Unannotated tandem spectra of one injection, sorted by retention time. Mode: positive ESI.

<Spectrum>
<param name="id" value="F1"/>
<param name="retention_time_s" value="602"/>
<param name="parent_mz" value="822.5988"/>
<mzs>87.045 99.081 108.086 115.076 117.091 137.106 157.123 166.128 175.133 176.136 204.153 215.165 233.175 234.179 291.216 309.227 349.258 367.270</mzs>
<intensities>37.67 38.70 56.69 47.27 81.10 31.20 45.07 18.41 100.00 11.83 9.30 8.87 39.16 8.82 9.96 13.45 8.69 9.08</intensities>
</Spectrum>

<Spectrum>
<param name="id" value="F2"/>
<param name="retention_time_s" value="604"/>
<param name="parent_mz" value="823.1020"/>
<mzs>87.045 99.081 108.086 115.075 117.091 118.095 137.107 157.122 159.139 166.127 173.118 175.134 176.137 233.175 291.217 349.257 367.270 425.315</mzs>
<intensities>34.33 33.03 82.76 50.68 94.53 12.94 41.55 44.34 9.69 16.77 8.40 100.00 8.40 50.39 19.06 8.59 16.11 11.14</intensities>
</Spectrum>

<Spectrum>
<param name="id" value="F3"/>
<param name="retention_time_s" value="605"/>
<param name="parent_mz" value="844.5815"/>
<mzs>843.574 844.077 844.582</mzs>
<intensities>8.73 8.28 100.00</intensities>
</Spectrum>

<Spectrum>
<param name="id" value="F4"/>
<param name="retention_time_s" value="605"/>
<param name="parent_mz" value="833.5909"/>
<mzs>99.081 115.076 117.091 157.104 175.134 186.125 233.175 331.210 389.251 447.294 505.335 563.378 621.419 679.460 737.502 795.546 830.062 830.560</mzs>
<intensities>25.44 31.20 79.05 29.20 56.30 37.57 35.55 28.88 81.01 100.00 81.35 68.70 61.67 66.85 52.93 37.89 32.84 25.46</intensities>
</Spectrum>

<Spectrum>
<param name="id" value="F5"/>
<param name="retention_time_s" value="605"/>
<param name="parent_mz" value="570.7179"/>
<mzs>155.079 174.073 175.067 203.093 209.033 247.051 249.063 282.279 307.103 337.106 347.135 365.146 367.148 447.295 481.234 505.345 563.371 570.718</mzs>
<intensities>0.75 2.24 0.59 0.81 0.84 0.69 1.70 0.57 0.97 1.00 0.78 0.88 0.56 0.73 0.61 1.08 0.55 100.00</intensities>
</Spectrum>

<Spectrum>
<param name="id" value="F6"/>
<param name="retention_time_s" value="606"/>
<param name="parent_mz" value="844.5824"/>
<mzs>843.574 844.076 844.581</mzs>
<intensities>7.51 7.32 100.00</intensities>
</Spectrum>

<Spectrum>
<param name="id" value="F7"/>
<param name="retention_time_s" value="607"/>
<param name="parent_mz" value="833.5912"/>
<mzs>115.076 117.091 157.104 157.122 175.133 186.124 233.174 313.200 389.252 447.293 505.336 563.377 621.418 679.461 737.502 795.546 830.059 830.561</mzs>
<intensities>34.89 75.93 38.18 44.17 84.91 47.49 37.43 34.16 94.04 100.00 97.66 86.38 84.86 76.03 70.17 56.79 74.07 61.33</intensities>
</Spectrum>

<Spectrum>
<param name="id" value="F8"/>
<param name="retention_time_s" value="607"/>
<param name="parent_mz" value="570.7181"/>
<mzs>115.075 155.079 174.071 175.068 191.022 203.093 247.049 249.060 261.133 307.104 337.109 365.147 389.255 438.287 447.291 481.225 563.377 570.718</mzs>
<intensities>0.74 0.74 1.25 0.67 0.72 0.95 1.30 1.42 0.87 0.77 0.78 0.76 1.01 1.19 1.39 0.83 1.17 100.00</intensities>
</Spectrum>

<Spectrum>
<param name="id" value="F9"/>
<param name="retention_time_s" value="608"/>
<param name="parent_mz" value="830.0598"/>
<mzs>99.081 115.076 117.091 157.104 157.122 175.133 233.176 331.211 389.253 447.294 505.335 563.378 621.420 679.462 680.467 737.502 795.544 830.061</mzs>
<intensities>8.76 8.97 25.58 10.07 8.47 16.39 11.08 9.03 24.78 30.36 26.59 26.14 21.93 23.66 8.36 15.11 13.92 100.00</intensities>
</Spectrum>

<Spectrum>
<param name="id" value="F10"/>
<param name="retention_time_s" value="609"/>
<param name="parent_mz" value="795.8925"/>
<mzs>117.092 157.122 175.136 186.124 351.228 380.245 389.252 409.269 438.287 438.788 447.295 467.312 467.813 496.330 496.831 525.348 554.371 583.393</mzs>
<intensities>30.79 29.71 32.08 25.88 38.06 48.66 25.34 69.19 57.47 36.45 29.25 100.00 43.12 72.56 31.54 61.52 44.14 30.13</intensities>
</Spectrum>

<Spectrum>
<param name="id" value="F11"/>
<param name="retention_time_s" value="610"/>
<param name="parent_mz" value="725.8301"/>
<mzs>115.076 117.092 175.134 245.228 250.254 262.254 263.258 280.265 284.296 337.107 467.311 528.514 529.519 546.524 547.525 708.571 723.570 725.830</mzs>
<intensities>1.59 3.27 2.45 1.57 4.05 42.87 10.62 5.52 1.67 1.79 1.85 1.73 2.52 8.13 3.45 4.95 1.67 100.00</intensities>
</Spectrum>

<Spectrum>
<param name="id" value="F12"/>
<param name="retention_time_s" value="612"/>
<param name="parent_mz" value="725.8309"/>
<mzs>87.044 99.080 108.086 117.092 166.127 175.133 262.254 263.256 280.258 337.103 467.308 505.341 563.382 685.441 708.586 723.525 723.575 725.831</mzs>
<intensities>1.89 1.59 1.61 5.16 1.48 2.81 11.32 2.03 1.80 3.02 1.50 3.21 1.73 3.04 1.54 1.64 4.75 100.00</intensities>
</Spectrum>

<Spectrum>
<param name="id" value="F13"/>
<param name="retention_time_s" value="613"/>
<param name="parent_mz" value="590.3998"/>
<mzs>149.064 154.057 174.076 177.127 204.089 249.062 307.104 423.191 447.300 505.328 563.371 588.733 590.399</mzs>
<intensities>0.99 0.98 1.27 1.37 1.19 1.45 1.25 1.02 1.47 1.04 1.18 1.09 100.00</intensities>
</Spectrum>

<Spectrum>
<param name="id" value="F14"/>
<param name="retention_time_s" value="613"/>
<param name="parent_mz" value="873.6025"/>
<mzs>337.105 389.254 563.382 872.084 873.602</mzs>
<intensities>0.72 0.51 0.69 0.65 100.00</intensities>
</Spectrum>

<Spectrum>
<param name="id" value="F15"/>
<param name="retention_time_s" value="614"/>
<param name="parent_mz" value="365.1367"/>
<mzs>243.099 365.135</mzs>
<intensities>10.59 100.00</intensities>
</Spectrum>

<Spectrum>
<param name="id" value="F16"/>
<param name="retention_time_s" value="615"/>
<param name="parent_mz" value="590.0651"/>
<mzs>115.076 117.092 174.074 175.076 191.024 203.093 204.090 232.114 249.066 251.063 307.103 331.211 365.152 447.287 505.331 563.378 588.397 590.065</mzs>
<intensities>0.70 0.59 1.22 0.52 1.14 1.02 0.91 1.10 1.35 0.55 1.06 0.63 0.98 0.51 0.86 1.44 0.51 100.00</intensities>
</Spectrum>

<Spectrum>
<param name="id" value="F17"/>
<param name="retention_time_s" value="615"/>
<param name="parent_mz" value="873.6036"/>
<mzs>872.594 873.097 873.453 873.602 873.907</mzs>
<intensities>11.47 11.43 0.66 100.00 0.63</intensities>
</Spectrum>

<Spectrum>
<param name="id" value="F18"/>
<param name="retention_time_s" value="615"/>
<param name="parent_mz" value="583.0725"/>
<mzs>115.075 117.092 313.200 371.238 380.247 380.750 389.251 409.268 409.770 429.281 438.292 438.791 447.294 467.308 467.809 496.329 505.334 558.017</mzs>
<intensities>24.27 53.86 25.37 27.29 81.40 27.29 72.46 89.89 42.97 29.71 81.30 32.28 100.00 58.64 29.79 37.89 49.83 26.03</intensities>
</Spectrum>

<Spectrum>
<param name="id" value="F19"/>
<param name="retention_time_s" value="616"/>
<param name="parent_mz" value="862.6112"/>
<mzs>99.081 115.075 117.091 157.103 157.121 175.134 186.124 233.175 389.252 447.294 505.336 563.376 621.419 679.460 737.503 795.545 853.589 859.083</mzs>
<intensities>34.77 29.42 79.25 34.99 31.30 66.65 48.17 44.87 73.97 100.00 79.20 66.31 74.51 72.07 60.60 49.44 36.69 37.82</intensities>
</Spectrum>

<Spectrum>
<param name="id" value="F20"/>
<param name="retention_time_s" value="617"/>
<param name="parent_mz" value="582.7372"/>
<mzs>117.091 175.133 313.201 331.208 351.225 371.242 380.247 380.748 389.253 409.265 409.771 429.280 438.288 447.295 467.307 467.807 496.331 505.337</mzs>
<intensities>62.94 39.38 38.28 28.34 32.15 40.94 63.72 27.91 73.63 69.34 32.81 26.42 85.45 100.00 64.21 27.32 51.56 58.30</intensities>
</Spectrum>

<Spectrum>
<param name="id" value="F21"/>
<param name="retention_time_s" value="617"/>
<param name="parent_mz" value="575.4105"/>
<mzs>87.045 99.081 108.086 115.075 117.091 137.107 157.123 166.128 175.133 233.175 313.200 331.211 389.251 447.294 505.334 506.336 563.375 575.418</mzs>
<intensities>57.81 40.48 100.00 56.10 90.62 42.55 61.96 29.69 70.95 38.60 31.64 36.38 79.05 89.06 82.67 35.82 69.97 54.10</intensities>
</Spectrum>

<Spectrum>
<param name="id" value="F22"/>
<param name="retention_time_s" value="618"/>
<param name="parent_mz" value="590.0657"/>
<mzs>117.092 174.072 175.069 175.135 191.021 203.093 209.031 232.111 247.051 249.064 307.104 333.208 365.140 389.250 447.291 481.229 563.377 590.065</mzs>
<intensities>1.00 1.93 0.62 0.60 0.68 1.26 0.82 0.61 0.84 2.00 0.83 0.56 0.60 0.55 0.75 0.82 0.83 100.00</intensities>
</Spectrum>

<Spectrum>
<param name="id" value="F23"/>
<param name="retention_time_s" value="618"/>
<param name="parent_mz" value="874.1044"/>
<mzs>872.595 874.104</mzs>
<intensities>8.47 100.00</intensities>
</Spectrum>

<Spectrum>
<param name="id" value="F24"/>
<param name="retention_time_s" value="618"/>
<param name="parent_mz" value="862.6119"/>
<mzs>115.076 117.091 157.104 157.122 175.134 186.125 233.175 331.210 389.251 447.293 505.335 563.377 621.419 679.460 737.503 795.546 859.079 859.582</mzs>
<intensities>37.55 87.26 44.26 47.90 70.36 47.29 41.77 35.23 79.10 100.00 81.10 74.02 73.19 74.41 69.92 51.90 57.96 41.28</intensities>
</Spectrum>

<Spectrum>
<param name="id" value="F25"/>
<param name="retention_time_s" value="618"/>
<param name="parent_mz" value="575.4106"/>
<mzs>81.033 87.044 99.080 108.086 115.076 117.092 137.107 157.122 175.133 233.176 331.209 389.252 447.295 448.295 505.333 506.339 563.376 575.412</mzs>
<intensities>18.32 52.39 34.06 100.00 45.04 66.41 34.18 60.89 51.66 30.81 25.54 55.86 80.71 17.70 65.48 18.79 44.78 51.56</intensities>
</Spectrum>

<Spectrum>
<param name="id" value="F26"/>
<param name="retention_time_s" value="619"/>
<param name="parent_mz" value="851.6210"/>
<mzs>87.044 99.081 101.098 108.086 115.076 117.091 137.107 157.124 166.128 173.118 175.133 176.137 204.154 233.175 234.181 291.218 309.229 367.269</mzs>
<intensities>25.05 27.93 7.86 60.11 48.36 98.73 28.66 30.08 17.99 10.77 100.00 10.14 7.95 42.26 8.53 11.66 8.50 11.52</intensities>
</Spectrum>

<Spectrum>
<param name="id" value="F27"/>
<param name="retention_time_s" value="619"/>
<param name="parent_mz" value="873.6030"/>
<mzs>872.597 873.095 873.603</mzs>
<intensities>5.63 5.31 100.00</intensities>
</Spectrum>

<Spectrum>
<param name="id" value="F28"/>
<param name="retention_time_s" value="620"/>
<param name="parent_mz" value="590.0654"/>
<mzs>117.093 174.073 175.069 177.128 191.021 203.092 232.114 247.048 249.065 365.146 389.248 423.192 447.294 505.336 539.280 563.378 590.065</mzs>
<intensities>0.58 1.79 0.83 0.69 0.54 1.09 1.22 0.53 1.00 0.68 0.66 0.68 0.92 1.08 0.51 1.13 100.00</intensities>
</Spectrum>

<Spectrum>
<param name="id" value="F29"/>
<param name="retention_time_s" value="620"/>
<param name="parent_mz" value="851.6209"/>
<mzs>87.045 99.081 101.095 108.086 115.076 117.092 137.107 157.123 159.137 166.128 175.133 176.137 195.147 233.175 291.218 309.229 367.271 425.311</mzs>
<intensities>26.42 28.54 8.96 59.13 43.04 96.19 34.64 40.94 9.11 17.08 100.00 10.17 7.46 43.19 13.95 15.05 14.69 8.26</intensities>
</Spectrum>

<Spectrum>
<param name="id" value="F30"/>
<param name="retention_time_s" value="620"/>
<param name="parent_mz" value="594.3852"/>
<mzs>174.072 175.072 191.022 247.049 249.062 305.091 307.105 365.149 389.254 423.188 505.334 539.278 563.377 590.401 590.733 591.068 591.400 591.738</mzs>
<intensities>9.77 7.07 8.22 10.17 11.26 8.80 9.38 7.81 5.93 6.82 11.43 6.82 13.23 13.38 39.04 100.00 42.68 11.02</intensities>
</Spectrum>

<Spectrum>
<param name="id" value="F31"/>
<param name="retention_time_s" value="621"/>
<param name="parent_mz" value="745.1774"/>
<mzs>91.060 117.089 117.957 157.107 337.105 389.248 409.767 438.284 447.294 496.327 621.422 737.499 743.531 743.600 745.178</mzs>
<intensities>1.11 1.56 1.46 1.67 2.10 2.13 1.37 1.11 1.54 1.26 1.37 1.15 1.08 1.35 100.00</intensities>
</Spectrum>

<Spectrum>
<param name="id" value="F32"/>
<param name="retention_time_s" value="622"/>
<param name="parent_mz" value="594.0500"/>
<mzs>117.092 142.940 191.024 209.030 247.046 249.065 307.084 307.102 389.256 447.291 481.235 505.334 563.377 590.399 590.734 591.069 591.402 591.738</mzs>
<intensities>4.34 3.80 3.74 2.67 4.51 7.20 2.68 3.21 4.09 2.73 2.76 2.78 4.93 28.96 100.00 51.81 20.09 7.71</intensities>
</Spectrum>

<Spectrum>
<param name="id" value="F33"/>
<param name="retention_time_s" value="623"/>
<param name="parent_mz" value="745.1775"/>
<mzs>117.963 157.125 233.176 337.107 380.250 409.272 447.295 467.310 467.811 503.317 745.177</mzs>
<intensities>1.03 1.02 1.01 1.38 1.01 1.21 0.84 1.34 1.44 0.85 100.00</intensities>
</Spectrum>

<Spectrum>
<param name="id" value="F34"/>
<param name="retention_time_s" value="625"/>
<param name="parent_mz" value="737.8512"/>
<mzs>117.091 351.224 380.249 389.251 409.267 438.286 438.791 447.296 467.309 467.807 496.331 496.832 525.348 525.854 554.368 583.396 583.896 612.410</mzs>
<intensities>36.89 29.10 41.72 32.57 62.16 100.00 29.47 37.18 62.11 30.18 48.17 37.55 49.32 32.57 43.68 28.22 31.20 25.34</intensities>
</Spectrum>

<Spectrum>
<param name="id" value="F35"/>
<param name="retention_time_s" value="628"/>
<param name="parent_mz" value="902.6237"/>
<mzs>175.132 447.295 679.460 737.494 795.544 900.628 902.624</mzs>
<intensities>0.51 0.85 0.82 0.65 0.65 0.64 100.00</intensities>
</Spectrum>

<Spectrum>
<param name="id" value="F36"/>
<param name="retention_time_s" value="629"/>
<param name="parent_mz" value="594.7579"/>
<mzs>81.032 87.045 99.082 108.086 115.075 117.092 137.107 157.122 166.128 175.133 233.175 331.210 387.238 389.252 447.294 503.316 505.334 563.380</mzs>
<intensities>24.52 46.92 40.97 65.43 67.77 100.00 37.48 61.87 44.34 77.83 44.46 34.16 23.85 78.86 67.87 24.94 59.52 37.89</intensities>
</Spectrum>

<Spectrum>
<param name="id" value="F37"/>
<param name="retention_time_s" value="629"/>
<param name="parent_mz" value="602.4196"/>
<mzs>117.091 174.072 313.199 351.223 371.240 380.248 389.252 409.267 409.768 438.288 438.786 447.293 467.309 467.811 496.326 496.833 505.337 563.376</mzs>
<intensities>52.98 32.25 36.62 44.48 37.35 74.17 100.00 72.22 35.21 91.21 33.06 88.72 63.33 35.30 30.40 33.33 64.84 34.06</intensities>
</Spectrum>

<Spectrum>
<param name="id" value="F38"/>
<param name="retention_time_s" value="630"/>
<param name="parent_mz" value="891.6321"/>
<mzs>115.076 117.092 157.104 157.123 175.133 186.125 233.174 389.252 447.295 505.337 563.378 621.419 679.461 737.502 795.544 853.591 888.102 888.605</mzs>
<intensities>50.29 100.00 46.63 40.99 82.62 50.10 44.58 88.18 97.85 99.41 86.77 82.37 99.95 79.25 61.67 49.02 65.82 52.59</intensities>
</Spectrum>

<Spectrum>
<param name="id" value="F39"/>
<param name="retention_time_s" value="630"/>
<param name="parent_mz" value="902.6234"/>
<mzs>563.378 621.418 679.457 737.506 902.623</mzs>
<intensities>0.63 0.65 0.64 0.69 100.00</intensities>
</Spectrum>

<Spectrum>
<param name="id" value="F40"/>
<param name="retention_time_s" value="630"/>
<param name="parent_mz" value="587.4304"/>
<mzs>79.067 87.045 99.081 101.096 108.086 115.075 115.966 117.092 117.960 137.108 157.123 175.132 217.123 233.173 333.204 367.273 475.994 558.012</mzs>
<intensities>7.64 25.05 18.04 6.63 18.24 31.08 7.59 100.00 5.35 5.54 25.15 37.94 13.65 15.84 14.22 6.45 7.21 38.82</intensities>
</Spectrum>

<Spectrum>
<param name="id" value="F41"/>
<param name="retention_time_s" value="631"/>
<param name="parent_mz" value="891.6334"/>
<mzs>115.075 117.092 157.104 157.123 175.134 186.124 233.175 389.252 447.294 505.336 563.378 621.421 679.461 737.505 795.545 853.585 888.104 888.602</mzs>
<intensities>34.25 84.67 38.87 37.11 71.97 47.24 39.26 75.15 100.00 79.64 70.02 75.29 69.19 71.19 62.84 40.75 61.08 43.04</intensities>
</Spectrum>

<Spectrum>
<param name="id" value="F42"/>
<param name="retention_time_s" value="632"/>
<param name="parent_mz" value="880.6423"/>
<mzs>87.045 99.081 108.086 115.076 117.092 137.107 157.123 166.129 175.133 176.137 195.149 204.155 215.165 233.176 291.218 309.226 367.269 425.312</mzs>
<intensities>23.84 21.35 56.40 51.51 100.00 21.56 38.13 14.95 77.34 14.75 9.23 9.16 8.34 46.85 19.74 8.75 10.86 9.00</intensities>
</Spectrum>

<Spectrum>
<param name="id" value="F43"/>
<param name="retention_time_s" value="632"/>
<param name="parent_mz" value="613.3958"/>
<mzs>174.072 191.021 247.049 249.063 307.105 365.148 389.253 423.186 447.293 505.336 563.377 609.414 609.745 610.081 610.348 610.416 610.749 611.086</mzs>
<intensities>4.40 2.44 2.64 3.77 2.54 3.50 2.71 2.69 2.23 3.11 5.26 5.10 35.11 100.00 4.86 57.28 18.27 5.22</intensities>
</Spectrum>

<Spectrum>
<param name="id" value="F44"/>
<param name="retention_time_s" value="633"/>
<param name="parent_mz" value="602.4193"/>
<mzs>117.091 175.133 331.211 351.225 380.246 380.749 389.251 409.267 409.770 438.289 438.790 447.294 467.307 467.810 496.332 496.833 505.335 563.375</mzs>
<intensities>51.95 41.70 27.17 37.35 79.25 25.73 95.56 87.65 37.92 76.95 32.47 100.00 79.15 36.40 43.26 26.93 40.67 28.44</intensities>
</Spectrum>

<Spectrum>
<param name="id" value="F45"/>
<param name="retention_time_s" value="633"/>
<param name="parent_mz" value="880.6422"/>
<mzs>87.044 99.081 108.086 115.075 117.092 137.106 157.123 166.128 175.133 176.135 195.147 215.162 231.163 233.176 291.220 309.228 367.271 425.311</mzs>
<intensities>24.18 31.62 64.45 44.58 100.00 22.78 34.59 17.05 95.56 12.71 10.39 9.19 11.19 37.43 11.93 11.95 13.34 12.83</intensities>
</Spectrum>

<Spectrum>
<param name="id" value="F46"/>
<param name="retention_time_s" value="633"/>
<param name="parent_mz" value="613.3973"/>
<mzs>174.073 191.022 249.062 251.060 307.107 365.148 447.293 505.333 563.376 609.408 609.746 610.081 610.339 610.416 610.747 611.081</mzs>
<intensities>3.25 2.02 2.73 2.04 3.16 2.76 3.07 2.42 4.14 4.16 32.74 100.00 2.85 59.91 18.86 6.82</intensities>
</Spectrum>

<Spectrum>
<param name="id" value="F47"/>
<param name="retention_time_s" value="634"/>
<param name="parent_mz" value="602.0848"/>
<mzs>117.091 175.133 313.198 351.227 371.241 380.247 380.751 389.252 409.267 409.769 438.289 438.790 447.292 467.308 467.810 496.331 505.337 525.351</mzs>
<intensities>61.52 42.48 41.09 44.60 36.28 72.02 31.37 81.20 72.27 39.45 84.86 58.30 100.00 83.79 37.38 54.54 66.89 31.35</intensities>
</Spectrum>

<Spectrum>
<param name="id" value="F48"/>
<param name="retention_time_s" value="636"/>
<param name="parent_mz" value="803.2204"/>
<mzs>99.082 115.076 117.091 117.962 233.113 233.173 409.273 409.764 438.281 497.328 583.395 679.459 744.846 745.179 745.512 745.847 746.180 803.221</mzs>
<intensities>1.34 1.48 1.37 2.00 1.43 0.99 0.92 1.01 1.30 0.96 1.51 1.31 6.75 10.58 5.77 3.49 2.38 100.00</intensities>
</Spectrum>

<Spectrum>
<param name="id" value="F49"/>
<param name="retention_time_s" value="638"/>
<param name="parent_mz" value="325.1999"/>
<mzs>115.964 126.966 192.874 202.863 210.885 215.888 216.890 217.885 220.871 230.868 233.900 238.878 241.891 243.885 245.882 251.909 261.895 325.199</mzs>
<intensities>37.67 20.19 18.02 18.08 23.10 100.00 19.53 26.37 35.13 28.59 59.57 40.21 16.20 41.89 19.71 17.41 37.72 14.81</intensities>
</Spectrum>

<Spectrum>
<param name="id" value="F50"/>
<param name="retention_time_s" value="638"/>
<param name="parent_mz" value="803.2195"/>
<mzs>115.963 232.116 233.115 389.260 447.295 467.297 467.805 525.857 554.373 583.390 737.509 744.846 745.180 745.515 745.842 746.171 800.550 803.221</mzs>
<intensities>1.73 2.05 1.19 1.13 1.40 1.79 1.68 1.13 1.47 1.79 1.13 9.31 9.70 6.61 3.25 1.45 1.53 100.00</intensities>
</Spectrum>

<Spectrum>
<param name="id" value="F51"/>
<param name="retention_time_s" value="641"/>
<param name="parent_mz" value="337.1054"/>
<mzs>135.114 337.106</mzs>
<intensities>4.43 100.00</intensities>
</Spectrum>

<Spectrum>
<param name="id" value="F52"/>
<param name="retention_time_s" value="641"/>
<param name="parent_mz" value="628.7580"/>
<mzs>87.045 174.073 232.109 233.112 317.175 337.106 355.068 371.248 389.252 505.342 563.377 597.306 621.413 622.425 625.496 626.032 626.507 628.758</mzs>
<intensities>0.81 1.52 1.14 1.06 6.27 0.98 1.34 0.89 1.26 1.11 1.40 0.86 1.07 0.78 0.92 1.17 1.06 100.00</intensities>
</Spectrum>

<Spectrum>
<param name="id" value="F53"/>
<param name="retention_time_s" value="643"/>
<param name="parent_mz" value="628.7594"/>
<mzs>117.091 174.072 191.021 203.094 204.092 232.116 247.047 249.065 261.133 307.105 389.251 423.189 447.293 467.313 505.337 563.373 621.414 628.759</mzs>
<intensities>0.82 1.08 0.68 1.14 0.60 0.93 1.19 1.45 0.68 0.84 1.21 0.70 1.05 0.66 1.35 0.82 1.13 100.00</intensities>
</Spectrum>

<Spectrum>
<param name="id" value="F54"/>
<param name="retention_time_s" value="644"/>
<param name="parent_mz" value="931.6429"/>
<mzs>99.080 117.091 186.124 233.176 331.210 505.335 563.371 621.420 679.459 737.501 795.549 911.620 931.644</mzs>
<intensities>0.51 0.56 0.53 0.82 0.57 0.78 0.58 0.86 0.55 1.07 0.90 0.53 100.00</intensities>
</Spectrum>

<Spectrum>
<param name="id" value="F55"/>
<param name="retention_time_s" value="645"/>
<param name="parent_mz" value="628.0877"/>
<mzs>117.090 155.079 174.072 203.093 232.113 233.113 247.048 249.063 261.135 365.144 380.247 389.250 438.298 447.297 505.335 621.418 625.041 628.086</mzs>
<intensities>7.24 9.32 14.48 15.88 8.87 7.98 8.70 13.09 7.98 8.67 6.99 7.38 7.09 9.41 7.88 10.33 18.76 100.00</intensities>
</Spectrum>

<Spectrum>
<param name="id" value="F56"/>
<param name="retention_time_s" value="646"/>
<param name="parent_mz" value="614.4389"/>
<mzs>87.044 99.080 108.086 115.075 117.091 137.107 157.123 166.128 175.134 186.124 233.174 313.203 331.209 389.251 447.294 448.297 505.335 563.375</mzs>
<intensities>56.05 46.90 75.34 36.35 100.00 40.82 52.25 35.69 77.73 23.30 34.96 18.48 25.76 60.94 74.95 16.66 51.37 48.10</intensities>
</Spectrum>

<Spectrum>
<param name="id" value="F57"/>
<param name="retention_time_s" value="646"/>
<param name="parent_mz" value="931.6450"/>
<mzs>99.081 117.091 157.110 175.133 505.336 621.416 679.456 737.495 796.545 853.587 931.644</mzs>
<intensities>0.73 0.73 0.58 0.89 0.61 0.97 0.62 0.73 0.54 0.64 100.00</intensities>
</Spectrum>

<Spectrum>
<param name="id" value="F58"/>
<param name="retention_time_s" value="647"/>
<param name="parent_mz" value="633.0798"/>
<mzs>174.073 191.023 247.048 249.064 305.093 307.107 365.146 423.191 447.296 481.229 505.339 563.377 621.422 629.093 629.429 629.762 630.097 630.435</mzs>
<intensities>5.66 5.06 7.12 8.07 6.14 8.63 5.93 4.92 6.04 4.72 5.07 11.87 10.05 12.42 75.88 100.00 49.56 15.88</intensities>
</Spectrum>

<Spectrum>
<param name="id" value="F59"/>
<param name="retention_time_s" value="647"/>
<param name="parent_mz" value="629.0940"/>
<mzs>174.072 175.070 191.020 203.096 232.117 247.049 249.062 251.059 380.248 389.247 438.290 447.295 505.338 563.376 621.418 629.094</mzs>
<intensities>0.81 0.66 0.56 0.65 0.87 0.67 0.95 0.54 0.59 1.21 0.57 0.99 1.16 0.99 0.98 100.00</intensities>
</Spectrum>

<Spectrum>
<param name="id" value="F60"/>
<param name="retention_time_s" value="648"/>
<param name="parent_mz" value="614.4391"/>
<mzs>87.044 99.081 108.086 115.076 117.091 137.107 157.123 166.128 175.134 186.124 233.176 331.208 389.252 429.282 447.293 448.299 505.336 563.375</mzs>
<intensities>58.74 30.25 100.00 38.21 80.57 59.18 57.37 35.55 79.88 22.14 31.54 24.57 79.79 19.64 72.61 21.77 58.01 47.85</intensities>
</Spectrum>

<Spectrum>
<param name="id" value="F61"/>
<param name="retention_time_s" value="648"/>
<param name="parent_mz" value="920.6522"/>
<mzs>115.075 117.092 157.104 157.122 175.132 186.124 233.174 389.252 447.294 505.335 563.376 621.422 679.460 737.502 795.541 853.588 917.123 917.623</mzs>
<intensities>43.04 100.00 38.99 56.64 69.87 78.71 56.05 64.94 81.15 86.91 81.88 90.82 87.60 78.71 65.38 44.56 53.52 41.50</intensities>
</Spectrum>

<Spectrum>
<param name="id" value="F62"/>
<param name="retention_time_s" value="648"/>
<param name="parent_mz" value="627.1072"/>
<mzs>117.092 155.078 174.072 203.093 232.114 249.065 261.134 389.249 438.289 447.292 481.233 505.335 542.015 563.377 621.421 623.035 624.034 625.035</mzs>
<intensities>6.54 9.24 13.40 15.09 11.76 7.78 6.59 11.76 6.88 9.52 9.58 10.36 10.60 8.23 10.27 8.06 100.00 17.02</intensities>
</Spectrum>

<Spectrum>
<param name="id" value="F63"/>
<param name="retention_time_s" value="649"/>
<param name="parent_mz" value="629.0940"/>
<mzs>174.073 175.071 203.093 232.112 247.049 249.062 262.132 307.104 365.146 389.253 447.294 505.336 563.374 597.318 621.419 629.093</mzs>
<intensities>1.19 0.54 1.01 0.54 0.80 0.96 0.50 0.57 0.74 0.68 0.99 0.85 0.82 0.51 1.17 100.00</intensities>
</Spectrum>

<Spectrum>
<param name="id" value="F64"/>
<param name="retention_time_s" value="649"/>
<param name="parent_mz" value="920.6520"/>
<mzs>117.092 157.104 157.122 175.134 186.124 215.148 233.176 389.252 447.293 505.336 563.379 621.417 679.459 737.504 795.543 853.583 911.620 917.120</mzs>
<intensities>100.00 48.10 56.15 97.66 50.98 32.40 50.00 83.20 91.36 87.70 92.38 80.47 80.86 79.15 74.76 52.25 35.33 41.11</intensities>
</Spectrum>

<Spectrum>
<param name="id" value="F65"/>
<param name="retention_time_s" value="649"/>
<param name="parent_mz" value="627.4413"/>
<mzs>155.079 174.073 203.093 232.113 249.063 261.135 307.105 313.201 389.252 409.271 447.296 467.307 496.336 505.331 542.013 621.424 624.035 625.037</mzs>
<intensities>10.22 12.66 14.87 16.50 10.56 10.71 6.62 7.03 11.27 8.15 13.56 6.43 7.59 7.99 9.09 7.52 100.00 17.70</intensities>
</Spectrum>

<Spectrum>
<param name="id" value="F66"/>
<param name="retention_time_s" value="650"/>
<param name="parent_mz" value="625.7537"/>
<mzs>174.072 232.115 331.954 389.251 393.972 413.976 415.974 455.988 475.994 477.991 478.993 540.007 541.010 558.019 559.023 622.029 623.032 624.034</mzs>
<intensities>2.48 2.22 3.15 2.22 4.44 3.18 2.40 3.52 3.63 6.63 3.17 14.87 10.19 4.98 3.70 68.55 100.00 18.79</intensities>
</Spectrum>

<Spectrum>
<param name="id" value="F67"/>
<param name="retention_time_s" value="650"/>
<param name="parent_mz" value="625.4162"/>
<mzs>331.955 393.972 413.977 455.990 475.994 477.990 540.006 541.010 558.017 622.029 623.032</mzs>
<intensities>2.15 3.18 2.06 2.89 2.83 5.12 12.54 2.78 4.11 100.00 25.56</intensities>
</Spectrum>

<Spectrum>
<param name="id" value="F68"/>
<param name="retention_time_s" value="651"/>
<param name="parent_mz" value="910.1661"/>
<mzs>87.045 99.081 101.098 108.086 115.077 117.092 137.107 157.123 159.138 166.127 173.120 175.133 195.149 215.165 233.174 291.214 367.269 425.310</mzs>
<intensities>27.05 31.30 8.23 77.39 40.67 81.93 45.36 27.15 13.77 16.66 7.59 100.00 12.79 8.72 52.29 12.79 20.00 8.67</intensities>
</Spectrum>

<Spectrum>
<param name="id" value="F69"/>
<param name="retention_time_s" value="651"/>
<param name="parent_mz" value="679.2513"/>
<mzs>337.105 338.106 339.109 365.137 366.140 367.142 628.767 629.089</mzs>
<intensities>43.51 6.00 2.48 100.00 29.83 2.73 2.73 3.16</intensities>
</Spectrum>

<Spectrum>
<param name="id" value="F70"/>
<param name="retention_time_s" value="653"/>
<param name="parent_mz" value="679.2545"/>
<mzs>115.966 337.105 338.110 339.110 365.136 366.139 367.145 677.462</mzs>
<intensities>2.07 46.78 8.12 4.14 100.00 25.73 3.98 2.10</intensities>
</Spectrum>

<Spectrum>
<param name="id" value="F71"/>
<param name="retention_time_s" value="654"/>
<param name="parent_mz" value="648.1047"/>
<mzs>115.965 117.090 174.077 203.091 232.115 249.062 261.133 290.157 337.105 338.108 365.148 505.336 648.105</mzs>
<intensities>3.51 2.05 2.10 2.22 3.08 2.31 2.40 2.76 100.00 14.10 2.38 2.37 80.08</intensities>
</Spectrum>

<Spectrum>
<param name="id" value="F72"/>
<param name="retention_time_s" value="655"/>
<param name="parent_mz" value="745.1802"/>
<mzs>108.087 115.964 119.959 155.080 157.102 157.122 175.133 233.174 337.105 371.241 438.784 467.304 525.344 621.419 622.414 737.503 743.585 745.178</mzs>
<intensities>2.71 3.81 1.86 1.86 2.04 3.94 3.96 2.56 6.59 2.23 1.78 2.75 3.66 2.10 1.71 1.88 1.69 100.00</intensities>
</Spectrum>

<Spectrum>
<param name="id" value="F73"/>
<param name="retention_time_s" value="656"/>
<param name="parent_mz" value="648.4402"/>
<mzs>115.076 115.965 117.960 175.070 203.095 204.091 247.046 249.066 290.155 337.105 338.110 389.250 438.283 447.293 467.308 505.336 563.368 648.441</mzs>
<intensities>1.29 2.69 2.19 1.36 1.96 1.72 1.82 2.48 1.70 64.47 8.25 1.60 1.75 1.44 1.33 1.35 1.54 100.00</intensities>
</Spectrum>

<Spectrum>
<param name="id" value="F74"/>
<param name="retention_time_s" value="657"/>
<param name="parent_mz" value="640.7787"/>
<mzs>117.092 325.200 380.245 380.749 389.249 409.268 438.288 438.792 445.277 447.293 467.311 467.810 496.330 505.336 638.090 638.427 638.760 639.090</mzs>
<intensities>26.46 24.71 46.04 23.38 37.79 53.47 42.80 20.75 26.86 43.43 36.23 28.66 32.62 24.01 33.89 100.00 47.80 23.38</intensities>
</Spectrum>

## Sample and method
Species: Homo sapiens
Acquired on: maXis
Sample: treatment: after probiotic supplement; clinical group: pregnant; material: rectal swab; method: C18 RP-UHPLC, positive, Bruker maXis Impact
Project: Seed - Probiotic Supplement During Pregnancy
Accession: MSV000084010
